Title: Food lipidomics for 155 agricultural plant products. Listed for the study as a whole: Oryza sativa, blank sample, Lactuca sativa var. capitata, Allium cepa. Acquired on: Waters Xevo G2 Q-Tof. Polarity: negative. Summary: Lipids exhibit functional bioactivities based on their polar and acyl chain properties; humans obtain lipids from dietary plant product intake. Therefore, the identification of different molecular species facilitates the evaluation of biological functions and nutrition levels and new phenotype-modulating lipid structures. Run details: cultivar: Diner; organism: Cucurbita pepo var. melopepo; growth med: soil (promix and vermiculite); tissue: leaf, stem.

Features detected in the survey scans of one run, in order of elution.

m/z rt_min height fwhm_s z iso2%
727.4116 9.63 2.1e2 2 - -
1003.8558 9.64 7.4e2 2 - -
692.4394 9.64 4.4e2 4 - -
137.0362 9.65 4.6e2 2 - -
699.7084 9.65 7.8e2 2 - -
767.4326 9.65 3.0e2 2 - -
120.0577 9.65 2.4e2 1 - -
732.4660 9.65 2.8e2 2 - -
199.8072 9.66 3.0e2 1 - -
695.4681 9.67 5.9e2 5 - -
324.7184 9.67 4.1e2 3 - -
1003.8405 9.67 7.0e2 2 - -
182.8369 9.67 4.1e2 1 - -
201.9566 9.67 4.3e2 2 - -
699.4918 9.68 3.2e2 2 - -
694.4673 9.68 4.5e2 3 - -
732.4405 9.68 2.2e2 3 - -
937.5313 9.69 7.6e2 3 - -
1003.8485 9.69 6.9e2 5 1 -
150.0685 9.69 3.6e2 2 - -
142.8828 9.69 3.6e2 2 - -
937.5443 9.69 8.0e2 3 1 -
696.4573 9.69 3.8e2 3 - -
221.8414 9.70 2.3e2 3 - -
107.0255 9.70 4.7e2 2 - -
953.5152 9.70 3.2e2 2 - -
146.9654 9.70 2.4e2 2 - -
670.4655 9.71 6.3e2 3 - -
123.0594 9.71 2.2e2 2 - -
672.4768 9.71 3.8e2 3 - -
138.0176 9.71 2.4e2 2 - -
109.0447 9.72 7.0e2 1 - -
1004.8674 9.72 3.2e2 2 - -
767.4147 9.72 2.3e2 2 - -
693.4615 9.72 7.9e2 5 - -
255.8265 9.72 2.2e2 3 - -
951.5056 9.72 7.4e2 2 - -
699.4995 9.73 2.5e2 3 - -
142.8812 9.73 5.4e2 1 - -
322.7167 9.73 3.5e2 5 - -
197.8088 9.74 6.7e2 5 - -
673.4728 9.74 3.9e2 1 - -
952.5155 9.74 2.9e2 3 - -
696.4644 9.75 2.3e2 2 - -
670.4568 9.75 8.0e2 3 - -
791.4298 9.75 2.4e2 4 - -
123.0535 9.76 3.8e2 2 - -
199.8029 9.76 2.9e2 3 - -
245.9470 9.76 2.7e2 3 - -
159.9812 9.77 2.0e2 2 - -
182.8389 9.77 2.8e2 5 - -
953.5227 9.77 2.4e2 2 - -
937.5540 9.78 7.0e2 2 - -
224.9010 9.78 3.5e2 2 - -
675.7106 9.78 2.1e2 3 - -
142.8835 9.79 3.6e2 2 - -
789.4039 9.79 3.3e2 1 - -
199.8059 9.80 3.7e2 2 - -
144.8846 9.80 3.4e2 2 - -
195.8126 9.80 4.5e2 4 - -
732.4595 9.80 3.1e2 2 - -
698.4976 9.80 2.8e2 2 - -
670.4511 9.80 7.9e2 10 - -
197.8098 9.80 4.4e2 5 - -
951.5117 9.80 2.5e2 2 - -
107.0256 9.81 2.2e2 1 - -
219.8410 9.81 5.4e2 2 - -
940.5487 9.81 2.4e2 2 - -
136.0493 9.82 2.1e2 3 - -
937.5374 9.82 6.8e2 2 - -
106.0387 9.82 4.0e2 2 - -
137.0093 9.82 2.2e2 2 - -
199.8022 9.82 2.7e2 2 - -
693.4455 9.83 6.8e2 4 1 -
673.4740 9.84 4.2e2 2 - -
695.4700 9.85 5.7e2 10 - -
322.7122 9.85 4.4e2 2 - -
219.8528 9.85 3.0e2 2 - -
951.5234 9.85 2.7e2 2 - -
692.4350 9.86 3.8e2 2 - -
732.4473 9.86 3.1e2 3 - -
159.9781 9.86 2.7e2 1 - -
674.6998 9.86 2.2e2 1 - -
109.0468 9.87 7.5e2 2 - -
694.4501 9.87 2.7e2 1 - -
324.7170 9.87 2.0e2 5 - -
106.0405 9.88 2.4e2 2 - -
952.5080 9.88 3.7e2 2 - -
197.8077 9.88 5.6e2 2 - -
219.8464 9.88 4.3e2 2 - -
134.0346 9.88 3.9e2 2 - -
320.7185 9.88 3.7e2 3 - -
142.8823 9.88 3.5e2 5 - -
695.4589 9.89 8.4e2 2 - -
697.4840 9.89 3.4e2 9 - -
195.8125 9.89 5.4e2 1 - -
692.4478 9.89 3.1e2 3 - -
137.0141 9.89 1.9e2 2 - -
696.4732 9.90 2.8e2 4 - -
691.4252 9.90 8.2e2 3 - -
739.4400 9.90 2.3e2 1 - -
123.0164 9.90 2.1e2 3 - -
221.8456 9.91 3.0e2 3 - -
672.4772 9.91 4.9e2 3 - -
137.0322 9.91 3.4e2 3 - -
937.5337 9.92 6.9e2 3 - -
670.4574 9.92 6.8e2 4 - -
144.8809 9.92 6.1e2 4 - -
755.4521 9.92 4.3e2 3 - -
754.4323 9.92 2.6e2 3 - -
732.4534 9.92 2.1e2 3 - -
937.5173 9.92 4.9e2 3 - -
695.4711 9.92 4.9e2 2 - -
219.8514 9.92 3.6e2 3 - -
124.0511 9.92 2.8e2 4 - -
197.8100 9.93 5.1e2 3 - -
670.4574 9.94 6.8e2 4 - -
123.0567 9.94 2.8e2 4 - -
727.4030 9.94 2.1e2 2 - -
692.4314 9.94 8.1e2 1 - -
322.7162 9.95 4.1e2 7 - -
187.9448 9.95 3.0e2 2 - -
142.8782 9.95 2.9e2 3 - -
324.7191 9.95 2.2e2 2 - -
697.4729 9.96 3.6e2 2 - -
672.4651 9.96 3.4e2 4 - -
182.8372 9.96 2.0e2 5 - -
670.4495 9.96 7.2e2 3 - -
195.8104 9.97 4.5e2 2 - -
952.5125 9.98 4.4e2 3 - -
320.7127 9.99 4.1e2 3 - -
687.6990 9.99 4.1e2 3 - -
951.5172 9.99 3.5e2 3 - -
142.8832 9.99 3.3e2 3 - -
127.0494 9.99 2.2e2 2 - -
687.7068 10.00 7.9e2 3 - -
672.4700 10.00 4.4e2 2 - -
789.4016 10.00 2.5e2 2 - -
485.2899 10.00 2.4e2 1 - -
694.4528 10.01 3.3e2 5 - -
134.0365 10.01 3.1e2 3 - -
142.8788 10.01 2.6e2 2 - -
137.0108 10.01 2.0e2 2 - -
670.4574 10.01 7.0e2 3 - -
174.9565 10.01 2.2e2 1 - -
144.8841 10.02 5.7e2 4 - -
286.7489 10.02 3.6e2 1 - -
148.0543 10.02 2.5e2 3 - -
125.0387 10.02 2.2e2 2 - -
767.4188 10.02 2.0e2 1 - -
673.4763 10.02 3.5e2 3 - -
324.7125 10.02 2.6e2 4 - -
146.8813 10.03 3.4e2 1 - -
158.9748 10.03 6.5e2 4 - -
199.8061 10.03 2.4e2 3 - -
938.5335 10.04 5.3e2 3 - -
687.6970 10.04 5.0e2 2 - -
288.7508 10.04 3.8e2 1 - -
485.2875 10.05 3.3e2 2 - -
157.9303 10.05 3.3e2 3 - -
697.4880 10.05 2.6e2 1 - -
693.4568 10.05 7.9e2 4 - -
696.4701 10.05 2.5e2 5 - -
146.8781 10.05 2.3e2 1 - -
320.7256 10.06 3.4e2 2 - -
146.9653 10.06 2.7e2 4 - -
110.0427 10.06 2.2e2 2 - -
729.4140 10.06 2.6e2 3 - -
322.7121 10.06 3.5e2 4 - -
692.4487 10.07 2.6e2 2 - -
670.4508 10.08 6.7e2 3 - -
137.0351 10.08 2.4e2 2 - -
148.0499 10.08 2.2e2 3 - -
123.0590 10.08 4.2e2 3 - -
106.0405 10.08 2.3e2 3 - -
939.5356 10.09 2.0e2 4 - -
938.5438 10.09 4.0e2 2 - -
245.9444 10.09 2.4e2 1 - -
195.8107 10.10 3.4e2 8 - -
144.8808 10.10 4.3e2 4 - -
197.8080 10.11 4.6e2 3 - -
791.4247 10.11 2.1e2 3 - -
952.5228 10.11 2.1e2 2 - -
134.0355 10.11 2.1e2 2 - -
187.9428 10.12 3.2e2 3 - -
937.5186 10.12 5.0e2 2 - -
377.2717 10.12 3.2e2 2 - -
692.4364 10.13 4.7e2 5 - -
199.8009 10.13 3.8e2 2 - -
142.8841 10.13 3.1e2 2 - -
695.4657 10.13 6.9e2 4 - -
732.4408 10.13 1.9e2 3 - -
144.8844 10.14 4.7e2 2 - -
121.0444 10.14 2.1e2 2 - -
124.0501 10.14 2.0e2 2 - -
756.4440 10.14 4.0e2 2 - -
245.9504 10.14 2.6e2 2 - -
136.0514 10.14 2.2e2 2 - -
219.8463 10.15 3.0e2 5 - -
286.7578 10.15 3.7e2 2 - -
226.9005 10.15 3.7e2 2 - -
952.5090 10.16 3.3e2 2 - -
695.4613 10.16 4.6e2 2 - -
727.7326 10.16 4.1e2 3 - -
789.3987 10.17 2.7e2 2 - -
139.0047 10.17 2.3e2 2 - -
694.4576 10.18 4.8e2 5 - -
695.4669 10.18 5.8e2 2 - -
199.8057 10.18 2.7e2 3 - -
727.7436 10.19 3.0e2 1 - -
144.8828 10.19 6.1e2 2 - -
322.7170 10.19 4.8e2 4 - -
938.5393 10.20 4.8e2 3 - -
320.7147 10.20 4.4e2 7 - -
697.4763 10.20 4.0e2 2 - -
144.8829 10.20 3.9e2 1 - -
673.4612 10.20 2.5e2 2 - -
952.5108 10.21 4.8e2 2 - -
146.9650 10.21 4.0e2 2 - -
692.4351 10.21 3.8e2 4 - -
729.4149 10.21 2.8e2 4 - -
1030.8796 10.21 2.4e2 2 - -
120.0591 10.21 2.3e2 2 - -
789.4021 10.21 3.1e2 2 - -
197.8093 10.21 4.6e2 2 - -
737.4368 10.21 2.8e2 2 - -
221.8428 10.21 2.3e2 2 - -
148.0494 10.22 2.4e2 3 - -
106.0434 10.22 4.1e2 4 - -
701.7129 10.22 3.7e2 2 - -
160.8417 10.22 2.1e2 1 - -
791.4149 10.23 3.6e2 3 - -
142.8815 10.23 4.0e2 5 - -
701.7316 10.24 4.8e2 2 - -
221.8479 10.24 3.4e2 1 - -
122.0374 10.24 3.1e2 2 - -
324.7187 10.24 2.1e2 4 - -
134.0375 10.24 2.4e2 2 - -
695.4617 10.24 5.3e2 7 - -
768.4255 10.25 4.6e2 3 - -
322.7161 10.25 3.7e2 4 - -
751.4025 10.25 4.2e2 2 - -
952.5215 10.26 2.9e2 2 - -
288.7556 10.26 2.1e2 1 - -
124.0504 10.26 2.0e2 2 - -
702.7256 10.27 4.4e2 2 - -
698.4852 10.27 2.6e2 3 - -
320.7155 10.27 4.7e2 1 - -
673.4760 10.27 3.1e2 4 - -
732.4446 10.27 2.2e2 2 - -
199.8024 10.28 3.0e2 3 - -
939.5286 10.28 2.2e2 2 - -
219.8501 10.28 2.1e2 3 - -
697.4726 10.29 3.3e2 3 - -
127.0505 10.29 2.6e2 1 - -
672.4705 10.29 4.5e2 2 - -
699.4872 10.30 3.4e2 2 - -
144.8840 10.30 2.4e2 2 - -
696.4688 10.31 2.8e2 7 - -
694.4529 10.32 4.2e2 2 - -
261.8901 10.32 2.2e2 2 - -
130.0404 10.33 2.3e2 2 - -
953.5288 10.34 2.1e2 2 - -
137.0328 10.35 2.3e2 3 - -
100.9340 10.35 8.0e2 10 - -
322.7187 10.35 4.5e2 2 - -
673.4885 10.35 2.9e2 3 - -
694.4648 10.36 4.4e2 2 - -
737.4315 10.36 2.2e2 3 - -
130.0443 10.36 2.0e2 4 - -
187.9454 10.36 2.2e2 4 - -
671.4645 10.37 8.3e2 2 - -
692.4431 10.37 3.9e2 3 - -
696.4680 10.37 3.1e2 3 - -
199.8059 10.37 2.5e2 3 - -
106.0424 10.37 2.1e2 2 - -
670.4533 10.37 8.0e2 8 - -
322.7130 10.37 3.5e2 3 - -
159.9832 10.37 2.9e2 1 - -
136.0492 10.38 2.0e2 2 - -
697.4795 10.38 6.3e2 1 - -
938.5379 10.38 3.7e2 5 - -
320.7163 10.38 5.0e2 7 - -
672.4753 10.39 3.8e2 4 - -
157.9340 10.39 2.9e2 2 - -
322.7167 10.39 4.8e2 2 - -
219.8498 10.39 2.3e2 4 - -
144.8832 10.40 2.8e2 1 - -
937.5346 10.40 4.8e2 4 - -
955.5471 10.40 3.0e2 2 - -
123.0561 10.41 4.5e2 1 - -
158.9751 10.41 7.5e2 1 - -
197.8076 10.41 3.9e2 6 - -
767.4264 10.41 3.0e2 2 - -
101.9361 10.42 2.1e2 2 - -
195.8138 10.43 6.1e2 2 - -
694.4512 10.43 4.1e2 2 - -
952.5060 10.43 4.0e2 2 - -
219.8446 10.43 3.5e2 3 - -
199.8051 10.43 2.2e2 2 - -
937.5505 10.44 4.8e2 2 - -
182.8376 10.44 2.1e2 3 - -
221.8406 10.44 4.2e2 2 - -
124.0512 10.44 2.8e2 2 - -
137.0312 10.45 1.9e2 1 - -
691.4357 10.46 6.1e2 4 - -
138.0209 10.46 3.5e2 2 - -
123.0538 10.46 2.5e2 2 - -
144.8807 10.46 3.7e2 3 - -
692.4262 10.47 3.6e2 2 - -
697.4901 10.47 3.4e2 3 - -
938.5324 10.47 2.5e2 3 - -
951.5244 10.47 2.9e2 4 - -
123.0600 10.47 2.5e2 1 - -
791.4145 10.47 2.2e2 6 - -
672.4716 10.48 6.3e2 1 - -
324.9621 10.48 3.7e2 2 - -
146.9645 10.48 2.6e2 2 - -
485.2817 10.48 2.3e2 2 - -
939.5468 10.48 2.1e2 2 - -
130.0394 10.49 2.3e2 3 - -
697.4728 10.49 7.8e2 2 - -
320.7130 10.49 3.6e2 3 - -
953.5016 10.49 2.0e2 2 - -
697.4827 10.50 2.5e2 4 - -
100.9310 10.50 5.3e2 2 - -
672.4958 10.50 2.4e2 2 - -
199.8071 10.51 2.7e2 2 - -
139.0101 10.51 2.7e2 2 - -
162.8394 10.52 3.9e2 3 - -
737.4518 10.52 3.1e2 1 - -
106.0402 10.52 5.2e2 1 - -
789.4165 10.53 3.0e2 2 - -
692.4428 10.53 2.9e2 4 - -
142.8856 10.53 3.2e2 2 - -
954.5169 10.53 2.2e2 1 - -
146.9639 10.53 2.0e2 1 - -
123.0567 10.54 5.0e2 1 - -
755.4253 10.54 3.8e2 2 - -
320.7198 10.54 3.4e2 6 - -
195.8092 10.54 3.2e2 3 - -
226.9004 10.54 2.1e2 2 - -
694.4535 10.54 3.3e2 4 - -
221.8439 10.55 3.2e2 5 - -
938.5261 10.55 2.6e2 2 - -
952.5223 10.55 2.9e2 3 - -
672.4777 10.55 5.0e2 3 - -
219.8464 10.55 2.7e2 4 - -
485.2884 10.56 4.8e2 2 - -
322.7150 10.56 2.4e2 2 - -
324.7173 10.56 2.3e2 5 - -
951.5177 10.56 4.7e2 2 - -
187.9426 10.56 2.7e2 2 - -
144.8820 10.57 5.7e2 2 - -
150.0693 10.57 2.7e2 4 - -
789.4071 10.57 2.1e2 2 - -
695.4655 10.58 7.3e2 3 - -
951.5366 10.58 2.3e2 3 - -
692.4335 10.58 4.5e2 6 - -
756.4450 10.59 2.0e2 4 - -
767.4138 10.59 2.9e2 2 - -
137.0381 10.59 2.1e2 2 - -
693.4407 10.60 6.6e2 2 - -
197.8102 10.62 4.9e2 4 - -
697.4720 10.62 3.2e2 5 - -
157.9328 10.62 2.4e2 2 - -
952.4987 10.62 5.4e2 1 - -
697.4795 10.62 3.2e2 3 - -
939.5502 10.63 4.2e2 2 - -
695.4755 10.64 4.4e2 2 - -
938.5496 10.64 2.6e2 3 - -
100.9318 10.65 4.2e2 1 - -
951.5111 10.65 3.1e2 3 - -
951.5249 10.66 5.1e2 2 1 -
694.4530 10.66 4.3e2 4 - -
187.9449 10.66 3.5e2 2 - -
221.8382 10.66 2.4e2 2 - -
224.9012 10.66 3.7e2 2 - -
197.8066 10.67 4.5e2 2 - -
811.3852 10.67 2.5e2 1 - -
106.0426 10.67 2.0e2 3 - -
732.4468 10.67 3.2e2 1 - -
320.7209 10.67 3.2e2 3 - -
698.4885 10.67 2.7e2 1 - -
146.9695 10.67 2.7e2 3 - -
322.7148 10.68 2.6e2 2 - -
144.8820 10.68 4.5e2 1 - -
195.8102 10.68 4.2e2 2 - -
672.4668 10.68 4.1e2 3 - -
324.7122 10.68 3.6e2 2 - -
130.0395 10.69 2.3e2 2 - -
691.4386 10.69 7.5e2 16 - -
139.0112 10.69 2.7e2 2 - -
778.4339 10.69 2.0e2 2 - -
107.0264 10.70 2.1e2 3 - -
693.4527 10.70 8.6e2 9 - -
137.0360 10.70 2.6e2 2 - -
146.9661 10.70 2.6e2 2 - -
938.5439 10.70 2.1e2 2 - -
197.8101 10.71 5.7e2 3 - -
